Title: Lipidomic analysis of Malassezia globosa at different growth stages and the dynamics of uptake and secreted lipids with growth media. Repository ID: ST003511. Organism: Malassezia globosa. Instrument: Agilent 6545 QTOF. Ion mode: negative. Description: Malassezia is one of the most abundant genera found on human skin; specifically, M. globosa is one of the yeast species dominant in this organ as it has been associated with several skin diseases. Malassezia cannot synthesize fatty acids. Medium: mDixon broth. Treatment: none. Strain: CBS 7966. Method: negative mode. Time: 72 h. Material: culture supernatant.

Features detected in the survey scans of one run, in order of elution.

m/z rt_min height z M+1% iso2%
173.009 18.06 1.1e3 - - -
1256.316 18.06 9.4e2 1 62 -
453.288 18.07 1.1e3 - - -
205.052 18.08 9.0e2 - - -
139.007 18.09 1.8e3 - - -
217.035 18.09 9.5e2 - - -
257.937 18.10 9.6e2 - - -
109.041 18.10 9.4e2 - - -
246.026 18.11 1.2e3 - - -
247.062 18.11 1.3e3 - - -
686.550 18.12 1.6e3 - - -
754.537 18.13 2.2e3 - - -
490.314 18.13 1.1e3 - - -
200.021 18.13 9.7e2 - - -
168.836 18.14 1.3e3 - - -
684.549 18.14 9.9e2 - - -
783.546 18.14 1.4e3 - - -
125.900 18.15 1.1e3 - - -
782.549 18.15 1.1e3 - - -
172.831 18.15 9.6e2 - - -
501.307 18.16 1.1e3 - - -
517.321 18.18 2.0e3 - - -
116.928 18.18 1.7e3 - - -
177.017 18.18 1.0e3 - - -
278.032 18.18 9.7e2 - - -
955.971 18.19 1.7e3 - - -
201.055 18.19 1.2e3 - - -
218.928 18.19 1.9e3 - - -
175.874 18.19 1.1e3 - - -
415.319 18.20 1.1e3 - - -
457.317 18.20 1.0e3 - - -
529.323 18.22 1.1e3 - - -
182.988 18.22 1.0e3 - - -
460.334 18.22 8.9e2 - - -
155.017 18.22 1.0e3 - - -
490.319 18.22 9.8e2 - - -
501.315 18.23 9.3e2 - - -
1012.877 18.25 2.3e3 1 47 -
163.004 18.25 1.2e3 - - -
223.030 18.25 1.0e3 - - -
234.026 18.26 1.4e3 - - -
461.330 18.26 1.1e3 - - -
220.027 18.26 1.0e3 - - -
118.996 18.26 1.1e3 - - -
142.925 18.27 1.2e3 - - -
162.007 18.27 9.7e2 - - -
248.960 18.27 1.4e3 - - -
443.321 18.27 8.9e2 - - -
501.307 18.28 1.1e3 - - -
265.148 18.29 1.5e3 - - -
490.324 18.29 1.1e3 - - -
158.976 18.30 9.1e2 - - -
335.013 18.30 1.2e3 - - -
218.032 18.30 1.2e3 - - -
475.307 18.31 1.2e3 - - -
556.372 18.31 1.0e3 - - -
160.008 18.31 8.9e2 - - -
560.330 18.32 9.0e2 - - -
461.331 18.34 1.4e3 - - -
257.937 18.34 9.1e2 - - -
502.323 18.36 9.6e2 - - -
245.028 18.36 9.6e2 - - -
250.022 18.36 9.1e2 - - -
189.022 18.37 1.0e3 - - -
219.010 18.37 9.5e2 - - -
416.327 18.37 1.5e3 - - -
428.307 18.37 1.1e3 - - -
192.015 18.38 9.9e2 - - -
186.956 18.40 1.3e3 - - -
1036.993 18.40 1.0e3 - - -
533.318 18.40 9.7e2 - - -
475.307 18.40 8.9e2 - - -
452.295 18.43 9.4e2 - - -
413.310 18.43 8.9e2 - - -
176.020 18.44 1.1e3 - - -
501.322 18.44 1.0e3 - - -
235.023 18.44 1.8e3 - - -
458.319 18.44 1.2e3 - - -
154.984 18.44 1.1e3 - - -
429.304 18.45 1.7e3 1 27 -
505.319 18.45 1.1e3 - - -
119.025 18.45 8.9e2 - - -
125.900 18.46 9.3e2 - - -
223.029 18.46 2.1e3 - - -
129.003 18.47 1.1e3 - - -
172.830 18.47 1.3e3 - - -
233.029 18.48 9.5e2 - - -
216.016 18.48 9.4e2 - - -
246.065 18.49 1.0e3 - - -
173.011 18.49 9.4e2 - - -
313.080 18.50 1.6e3 1 32 -
529.322 18.50 1.0e3 - - -
490.317 18.52 1.1e3 - - -
557.335 18.52 9.7e2 - - -
805.985 18.54 9.4e2 - - -
160.015 18.54 9.2e2 - - -
157.013 18.55 1.6e3 - - -
255.233 18.55 9.4e2 - - -
154.984 18.55 1.2e3 - - -
463.323 18.56 1.1e3 - - -
